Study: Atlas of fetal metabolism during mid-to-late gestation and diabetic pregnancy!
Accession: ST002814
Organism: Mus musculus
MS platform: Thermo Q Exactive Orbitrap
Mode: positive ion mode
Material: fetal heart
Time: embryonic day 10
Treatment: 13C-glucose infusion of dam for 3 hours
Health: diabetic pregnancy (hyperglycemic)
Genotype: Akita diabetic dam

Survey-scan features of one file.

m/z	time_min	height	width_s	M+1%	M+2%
452.3228	0.18	3.6e4	13	-	-
212.0160	0.59	2.0e4	24	-	-
79.0299	0.59	4.6e3	31	-	-
212.0531	0.64	1.9e4	75	-	-
212.1303	0.70	4.9e4	44	-	-
212.0664	0.75	1.6e4	10	-	-
104.0828	0.75	5.3e3	44	-	-
234.1169	0.75	4.5e3	24	-	-
126.0531	0.75	4.4e3	41	-	-
118.1010	0.75	4.3e3	31	-	-
171.1496	0.81	3.3e5	31	-	-
342.2028	0.81	1.5e4	58	-	-
239.1496	0.81	6.8e3	31	-	-
335.1583	0.81	6.6e3	55	-	-
194.1544	0.81	5.2e3	34	-	-
104.0599	0.87	5.9e3	65	-	-
154.9906	0.92	5.1e4	37	-	-
212.1365	0.92	1.9e4	31	-	-
196.0172	0.92	1.7e4	27	-	-
243.1380	0.92	4.9e3	27	-	-
212.1762	1.04	4.1e4	34	-	-
257.1532	1.04	3.5e4	21	-	-
104.0993	1.04	6.2e3	55	-	-
370.1867	1.04	4.6e3	44	-	-
299.1610	1.04	4.4e3	58	-	-
212.1225	1.09	7.0e3	24	-	-
262.1248	1.09	5.0e3	65	-	-
200.9688	1.09	4.7e3	27	-	-
291.2729	1.09	4.7e3	34	-	-
423.2498	1.09	4.5e3	44	-	-
212.0597	1.15	3.1e4	34	-	-
173.1290	1.15	5.9e3	65	-	-
327.0784	1.15	5.0e3	27	-	-
212.0481	1.21	4.8e3	44	-	-
208.1633	1.21	4.3e3	41	-	-
405.2745	1.42	3.2e5	12	-	-
463.7850	1.42	2.7e5	12	-	-
521.6590	1.47	3.2e5	17	-	-
750.5449	1.47	3.2e5	14	-	-
405.7770	1.47	3.1e5	11	-	-
640.3958	1.51	3.2e5	11	-	-
376.3433	1.51	3.1e5	14	-	-
356.2803	1.56	3.1e5	16	-	-
616.4649	1.56	2.9e5	19	-	-
292.2855	1.65	3.2e5	13	-	-
323.2342	1.69	3.2e5	16	-	-
179.1800	1.69	3.2e5	33	-	-
367.2699	1.69	3.0e5	14	-	-
288.1607	1.69	2.8e5	19	-	-
342.2284	1.69	2.8e5	19	-	-
71.0856	1.69	2.6e5	25	-	-
343.2599	1.69	2.6e5	19	-	-
307.2389	1.74	3.2e5	16	-	-
213.1490	1.74	2.8e5	28	-	-
266.1607	1.83	3.2e5	17	-	-
360.0618	1.83	2.7e5	17	-	-
207.1023	1.83	2.5e5	20	-	-
169.0864	1.83	2.4e5	17	-	-
258.1709	1.88	2.9e5	37	-	-
453.4062	1.88	2.5e5	20	-	-
197.1177	1.92	2.8e5	26	-	-
167.1071	1.92	2.7e5	29	-	-
313.3221	1.92	2.4e5	29	-	-
185.1179	1.97	3.2e5	26	-	-
230.1398	1.97	3.0e5	47	-	-
200.1289	1.97	2.8e5	48	-	-
376.3431	2.02	2.1e5	41	-	-
201.1896	2.02	1.8e5	35	-	-
341.3172	2.06	1.6e5	18	-	-
144.1023	2.11	2.8e5	42	-	-
441.1531	2.11	1.8e5	26	-	-
425.1581	2.11	1.4e5	18	-	-
325.3221	2.16	3.0e5	37	-	-
272.2955	2.16	2.9e5	39	-	-
197.0942	2.16	2.8e5	27	-	-
327.3376	2.16	2.8e5	30	-	-
226.0844	2.16	1.5e5	18	-	-
305.2076	2.16	1.2e5	33	-	-
248.1499	2.21	2.2e5	45	-	-
226.1082	2.21	1.8e5	33	-	-
385.3434	2.21	1.3e5	27	-	-
381.2984	2.21	9.7e4	30	-	-
198.0834	2.21	8.1e4	21	-	-
172.0974	2.26	2.9e5	67	-	-
174.0557	2.26	1.6e5	30	-	-
289.1766	2.26	1.3e5	37	-	-
296.0998	2.26	1.2e5	34	-	-
402.3588	2.26	1.0e5	37	-	-
270.1554	2.26	8.8e4	43	-	-
245.1371	2.26	8.7e4	24	-	-
228.1239	2.26	7.1e4	58	-	-
161.0715	2.26	6.3e4	27	-	-
332.3318	2.31	2.2e5	34	-	-
257.1503	2.31	1.1e5	46	-	-
323.1109	2.31	9.5e4	27	-	-
131.0708	2.31	9.0e4	40	-	-
214.1555	2.31	8.9e4	40	-	-
353.2671	2.36	1.4e5	33	-	-
132.1025	2.36	9.4e4	31	-	-
433.3323	2.36	8.2e4	232	-	-
214.2536	2.36	8.0e4	22	-	-
235.1195	2.41	1.1e5	28	-	-
212.0325	2.41	9.0e4	31	-	-
218.1029	2.41	6.9e4	44	-	-
272.1500	2.41	6.4e4	31	-	-
207.1236	2.41	6.3e4	34	-	-
648.3289	2.41	5.8e4	25	-	-
251.0491	2.41	5.4e4	31	-	-
245.1004	2.46	1.8e5	40	-	-
210.1107	2.46	1.5e5	27	-	-
190.0505	2.46	8.9e4	34	-	-
155.0820	2.46	8.0e4	44	-	-
142.0868	2.51	2.1e5	53	-	-
86.0609	2.51	5.5e4	208	-	-
374.3276	2.51	5.0e4	34	-	-
124.1127	2.51	4.7e4	38	-	-
304.3006	2.56	2.4e5	37	26	-
159.1134	2.56	1.4e5	53	-	-
210.1343	2.56	1.4e5	37	-	-
210.0680	2.56	1.1e5	28	-	-
193.1080	2.56	7.2e4	31	-	-
170.0931	2.56	6.3e4	38	-	-
112.0764	2.56	6.0e4	38	-	-
243.1345	2.56	5.6e4	34	-	-
619.3397	2.56	5.6e4	22	-	-
633.3180	2.56	5.5e4	25	-	-
124.0974	2.56	4.5e4	28	-	-
255.1381	2.62	2.1e5	44	-	-
256.3006	2.62	1.7e5	34	-	-
192.0696	2.62	1.6e5	52	-	-
234.1342	2.62	1.2e5	78	-	-
226.1291	2.62	9.3e4	65	-	-
210.1606	2.62	8.8e4	41	-	-
507.1706	2.62	7.3e4	25	-	-
197.0581	2.62	6.3e4	25	-	-
161.0924	2.62	5.9e4	44	-	-
318.1547	2.62	3.9e4	66	-	-
148.0973	2.67	3.2e5	32	-	-
175.0509	2.67	1.9e5	53	-	-
210.1146	2.67	1.2e5	38	-	-
332.1280	2.67	9.4e4	28	-	-
291.1922	2.67	9.2e4	52	-	-
97.0405	2.67	6.5e4	25	-	-
230.1029	2.67	3.4e4	54	-	-
174.0226	2.67	3.2e4	19	-	-
262.0248	2.72	1.6e5	44	-	-
421.1685	2.72	9.4e4	44	-	-
166.1080	2.72	8.2e4	50	-	-
229.1189	2.72	5.2e4	44	-	-
492.2583	2.72	5.2e4	31	-	-
136.0220	2.72	4.3e4	66	-	-
245.1503	2.72	4.0e4	111	-	-
419.1833	2.72	3.8e4	28	-	-
250.0941	2.72	3.8e4	31	-	-
397.2014	2.72	3.7e4	32	-	-
210.0966	2.72	2.7e4	16	-	-
441.1348	2.77	1.6e5	41	18	-
419.1528	2.77	1.6e5	38	24	-
380.1858	2.77	1.5e5	47	-	-
380.0879	2.77	1.3e5	59	-	-
138.0554	2.77	7.2e4	66	-	-
209.1026	2.77	6.7e4	56	-	-
635.3343	2.77	6.1e4	28	-	-
244.9983	2.77	4.7e4	38	-	-
146.0275	2.77	4.0e4	44	-	-
188.0925	2.83	1.7e5	59	-	-
210.0697	2.83	1.2e5	41	-	-
211.0794	2.83	9.1e4	44	-	-
234.0580	2.83	5.8e4	47	-	-
254.0439	2.83	4.5e4	38	-	-
237.1341	2.83	4.1e4	38	-	-
160.1086	2.83	4.0e4	34	-	-
147.0769	2.83	2.9e4	31	-	-
117.0666	2.88	2.2e5	34	-	-
210.0478	2.88	1.3e5	38	-	-
210.1222	2.88	5.5e4	41	-	-
210.0017	2.88	5.5e4	31	-	-
273.0886	2.88	4.6e4	41	-	-
196.1186	2.88	4.6e4	34	-	-
85.0657	2.88	3.7e4	31	-	-
138.0919	2.88	3.0e4	53	-	-
241.1061	2.88	2.5e4	38	-	-
312.1214	2.88	2.5e4	16	-	-
254.1605	2.93	1.8e5	44	-	-
121.0403	2.93	1.1e5	41	-	-
241.1224	2.93	1.0e5	50	-	-
224.0595	2.93	9.8e4	41	-	-
210.0720	2.93	9.5e4	34	-	-
233.0656	2.93	8.9e4	47	-	-
214.1077	2.93	5.2e4	56	-	-
443.1506	2.93	5.0e4	41	-	-
163.0508	2.93	4.9e4	50	-	-
385.1647	2.93	3.1e4	19	-	-
165.0664	2.93	3.0e4	31	-	-
99.0561	2.93	2.7e4	69	-	-
113.0604	2.93	2.4e4	79	-	-
156.0660	2.93	2.0e4	94	-	-
145.0977	2.98	2.5e5	38	-	-
228.2693	2.98	1.8e5	38	17	-
124.0399	2.98	1.7e5	47	-	-
179.1025	2.98	1.2e5	38	-	-
232.1185	2.98	1.1e5	54	-	-
296.1711	2.98	5.6e4	50	-	-
378.0724	2.98	5.0e4	50	-	-
212.1059	2.98	4.2e4	22	-	-
111.0448	2.98	3.7e4	35	-	-
102.0921	2.98	3.6e4	110	-	-
281.2958	2.98	3.4e4	41	-	-
286.1042	2.98	3.4e4	34	-	-
233.0928	2.98	3.1e4	38	-	-
100.1127	2.98	2.7e4	120	-	-
610.3216	2.98	2.6e4	34	-	-
118.1233	2.98	2.4e4	25	-	-
196.0951	2.98	2.3e4	50	-	-
181.0614	2.98	2.0e4	22	-	-
168.0662	3.04	1.4e5	34	-	-
189.1242	3.04	5.4e4	73	-	-
244.1186	3.04	3.7e4	189	-	-
151.0620	3.04	2.6e4	41	-	-
154.0617	3.04	1.9e4	31	-	-
240.1026	3.09	1.4e5	44	-	-
128.0712	3.09	9.6e4	53	-	-
277.1401	3.09	7.8e4	85	-	-
134.0645	3.09	5.5e4	41	-	-
283.1045	3.09	4.7e4	38	-	-
113.0717	3.09	2.9e4	41	-	-
113.0353	3.09	2.9e4	41	-	-
277.1767	3.09	2.4e4	47	-	-
150.0555	3.09	2.1e4	28	-	-
343.1542	3.14	3.2e5	22	14	-
146.0817	3.14	3.2e5	44	7	-
178.1080	3.14	3.1e5	44	7	13
140.0347	3.14	1.5e5	38	-	-
116.0713	3.14	1.3e5	66	-	-
219.0191	3.14	1.2e5	47	-	-
170.0818	3.14	8.0e4	53	-	-
134.1223	3.14	6.2e4	31	-	-
134.0860	3.14	4.9e4	25	-	-
203.0922	3.14	4.7e4	54	-	-
186.0743	3.14	4.1e4	35	-	-
190.0888	3.14	3.6e4	32	-	-
122.0243	3.14	2.8e4	31	-	-
214.1808	3.14	1.9e4	44	-	-
248.1865	3.14	1.9e4	32	-	-
234.1618	3.19	8.8e4	54	-	-
429.1914	3.19	6.2e4	28	-	-
101.0605	3.19	5.4e4	50	-	-
238.1291	3.19	5.3e4	47	-	-
219.1348	3.19	4.7e4	57	-	-
221.0160	3.19	4.5e4	44	-	-
345.1697	3.19	4.1e4	31	-	-
243.0845	3.19	3.4e4	47	-	-
212.0157	3.19	3.3e4	38	-	-
236.0455	3.19	2.7e4	41	-	-
134.0406	3.24	6.8e4	35	-	-
211.1446	3.24	3.0e4	47	-	-
254.0702	3.24	2.2e4	19	-	-
477.1777	3.29	3.0e5	25	22	-
317.1503	3.29	9.8e4	69	-	-
451.1733	3.29	9.4e4	28	-	-
134.0985	3.29	5.7e4	38	-	-
172.0433	3.29	4.1e4	50	-	-
241.0011	3.29	3.1e4	44	-	-
221.1031	3.29	2.9e4	44	-	-
225.1239	3.29	2.4e4	79	-	-
171.1385	3.29	1.7e4	44	-	-
271.2751	3.35	1.3e5	51	15	-
279.1557	3.35	7.2e4	44	-	-
134.0659	3.35	4.7e4	16	-	-
330.1706	3.35	4.2e4	174	-	-
254.1030	3.35	2.3e4	41	-	-
446.0740	3.35	2.2e4	44	-	-
261.0295	3.35	2.2e4	35	-	-
266.1970	3.35	2.1e4	35	-	-
372.0788	3.35	2.1e4	35	-	-
203.1114	3.40	5.3e4	66	-	-
220.2078	3.40	5.2e4	28	-	-
220.1649	3.40	3.6e4	54	-	-
343.1000	3.40	3.0e4	19	-	-
260.1613	3.40	2.3e4	35	-	-
134.1038	3.40	2.0e4	28	-	-
434.0401	3.40	1.9e4	57	-	-
353.1930	3.40	1.9e4	22	-	-
253.2646	3.40	1.8e4	38	-	-
223.1086	3.40	1.5e4	28	-	-
295.1508	3.45	6.8e4	48	-	-
220.0791	3.45	6.7e4	25	-	-
134.0607	3.45	3.7e4	44	-	-
178.0362	3.45	2.0e4	89	-	-
166.0505	3.45	1.6e4	32	-	-
220.0838	3.51	1.2e5	32	-	-
258.1092	3.51	1.1e5	41	-	-
220.1552	3.51	1.1e5	32	-	-
276.1965	3.51	9.9e4	808	-	-
200.1653	3.51	9.4e4	38	-	-
479.1939	3.51	7.5e4	48	-	-
220.2041	3.51	6.2e4	48	-	-
97.0405	3.51	5.0e4	28	-	-
134.1002	3.51	4.1e4	31	-	-
291.1559	3.51	3.3e4	44	-	-
215.1034	3.51	2.5e4	120	-	-
156.0297	3.51	2.5e4	41	-	-
115.1237	3.51	2.4e4	45	-	-
162.0669	3.51	2.4e4	51	-	-
268.1535	3.51	2.1e4	19	-	-
265.1767	3.51	1.6e4	25	-	-
235.1701	3.51	1.5e4	38	-	-
184.0975	3.56	1.6e5	60	-	-
220.1099	3.56	1.1e5	48	-	-
114.0556	3.56	6.3e4	28	-	-
383.2186	3.56	5.0e4	132	-	-
271.1148	3.56	4.8e4	41	-	-
220.1619	3.56	4.5e4	48	-	-
220.1042	3.56	4.1e4	38	-	-
269.1017	3.56	3.6e4	44	-	-
191.0493	3.56	2.6e4	35	-	-
98.0238	3.56	2.5e4	41	-	-
391.9617	3.56	2.2e4	22	-	-
231.1438	3.56	2.1e4	47	-	-
169.1228	3.56	1.6e4	48	-	-
233.1140	3.56	1.4e4	29	-	-
250.1292	3.61	1.5e5	41	18	-
258.0746	3.61	1.1e5	54	-	-
220.0320	3.61	9.9e4	32	-	-
246.1155	3.61	9.6e4	51	-	-
464.2075	3.61	9.1e4	69	25	-
210.1685	3.61	8.8e4	22	-	-
210.1004	3.61	8.7e4	22	-	-
221.1164	3.61	5.7e4	44	-	-
220.0738	3.61	4.5e4	48	-	-
234.1514	3.61	3.7e4	51	-	-
220.0963	3.61	3.6e4	45	-	-
390.2244	3.61	3.0e4	54	-	-
519.2498	3.61	3.0e4	51	-	-
345.1350	3.61	2.5e4	19	-	-
256.1492	3.61	2.4e4	28	-	-
346.0746	3.61	2.2e4	32	-	-
323.0964	3.61	2.0e4	29	-	-
136.1046	3.61	1.8e4	29	-	-
401.2487	3.61	1.8e4	98	-	-
299.1278	3.61	1.7e4	22	-	-
149.0927	3.66	2.0e5	41	-	-
323.1821	3.66	1.5e5	51	14	-
461.2118	3.66	8.4e4	35	21	-
355.1734	3.66	6.2e4	25	-	-
453.1891	3.66	5.5e4	63	-	-
210.0954	3.66	4.6e4	38	-	-
167.0456	3.66	4.5e4	38	-	-
275.1244	3.66	3.9e4	48	-	-
156.0409	3.66	3.8e4	22	-	-
138.0224	3.66	3.7e4	38	-	-
191.1034	3.66	3.4e4	48	-	-
127.0161	3.66	3.3e4	35	-	-
309.1664	3.66	3.2e4	57	-	-
264.0827	3.66	2.5e4	28	-	-
365.2081	3.66	2.2e4	69	-	-
407.1528	3.66	2.1e4	22	-	-
480.1968	3.66	2.0e4	19	-	-
288.1115	3.66	2.0e4	19	-	-
293.2595	3.66	1.8e4	25	-	-
147.0765	3.66	1.5e4	22	-	-
180.0873	3.72	2.0e5	35	-	-
278.1970	3.72	1.2e5	60	16	-
144.9826	3.72	1.1e5	250	-	-
182.1030	3.72	9.0e4	48	-	-
220.1517	3.72	8.8e4	25	-	-
210.1655	3.72	8.6e4	13	-	-
220.1299	3.72	7.7e4	29	-	-
324.0924	3.72	6.8e4	48	-	-
137.0594	3.72	6.7e4	35	-	-
314.1081	3.72	5.7e4	29	-	-
212.1059	3.72	4.6e4	57	-	-
178.0539	3.72	4.0e4	44	-	-
210.1540	3.72	3.7e4	26	-	-
210.1482	3.72	3.7e4	32	-	-
217.0828	3.72	3.0e4	51	-	-
220.1008	3.72	2.8e4	28	-	-
347.1506	3.72	2.7e4	26	-	-
197.1292	3.72	2.1e4	38	-	-
437.2315	3.72	2.0e4	19	-	-
159.0770	3.72	1.9e4	29	-	-
277.1848	3.72	1.7e4	25	-	-
279.1023	3.72	1.7e4	32	-	-
114.0801	3.72	1.6e4	32	-	-
235.1346	3.72	1.6e4	16	-	-
115.0873	3.77	1.5e5	22	-	-
236.1307	3.77	9.6e4	38	-	-
303.1349	3.77	3.8e4	48	-	-
446.1966	3.77	2.7e4	69	-	-
175.1084	3.77	2.6e4	76	-	-
136.0569	3.77	2.4e4	26	-	-
133.0800	3.77	2.3e4	107	-	-
277.1224	3.77	2.3e4	44	-	-
114.0710	3.77	2.0e4	19	-	-
246.0981	3.77	1.9e4	45	-	-
135.0672	3.77	1.6e4	51	-	-
215.1398	3.82	1.5e5	54	-	-
235.1294	3.82	6.2e4	26	-	-
375.1594	3.82	4.6e4	26	-	-
211.1321	3.82	4.5e4	32	-	-
